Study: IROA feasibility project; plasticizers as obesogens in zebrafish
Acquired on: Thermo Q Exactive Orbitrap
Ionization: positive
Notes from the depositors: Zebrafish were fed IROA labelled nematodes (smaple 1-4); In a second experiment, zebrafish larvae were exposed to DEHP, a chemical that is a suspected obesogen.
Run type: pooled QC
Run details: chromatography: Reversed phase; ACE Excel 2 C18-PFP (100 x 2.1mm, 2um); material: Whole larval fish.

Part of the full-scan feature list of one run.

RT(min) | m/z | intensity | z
2.16 | 142.086 | 1.4e5 | -
2.17 | 154.047 | 1.1e6 | -
2.17 | 70.013 | 6.5e5 | -
2.17 | 114.055 | 3.0e5 | -
2.17 | 79.520 | 1.4e5 | -
2.17 | 115.050 | 1.8e5 | -
2.18 | 92.522 | 1.7e5 | -
2.18 | 216.054 | 3.1e5 | -
2.18 | 263.196 | 1.5e5 | -
2.19 | 133.099 | 1.0e6 | -
2.19 | 70.013 | 6.6e5 | -
2.19 | 169.033 | 5.3e5 | -
2.19 | 176.065 | 2.9e5 | -
2.19 | 83.060 | 1.1e6 | -
2.19 | 219.133 | 2.0e5 | -
2.19 | 285.178 | 1.3e5 | -
2.20 | 134.105 | 1.1e6 | 1
2.21 | 168.063 | 3.4e5 | -
2.22 | 132.144 | 7.2e5 | -
2.22 | 108.513 | 6.5e5 | -
2.22 | 174.991 | 2.3e5 | -
2.23 | 117.518 | 8.3e5 | -
2.23 | 120.020 | 5.9e5 | -
2.23 | 105.037 | 2.8e5 | -
2.23 | 104.107 | 2.6e5 | -
2.23 | 147.013 | 2.3e5 | -
2.23 | 156.981 | 1.4e5 | -
2.23 | 119.034 | 3.1e5 | -
2.24 | 141.015 | 6.8e5 | 1
2.24 | 129.026 | 4.1e5 | -
2.25 | 261.027 | 1.9e5 | 1
2.25 | 140.023 | 7.3e5 | -
2.25 | 89.035 | 1.5e5 | -
2.26 | 183.041 | 2.2e5 | 2
2.27 | 87.044 | 7.4e5 | 1
2.27 | 184.028 | 1.9e5 | 1
2.27 | 247.049 | 2.2e5 | -
2.28 | 176.052 | 1.2e6 | 2
2.28 | 189.007 | 9.6e5 | 1
2.28 | 144.541 | 8.4e5 | 1
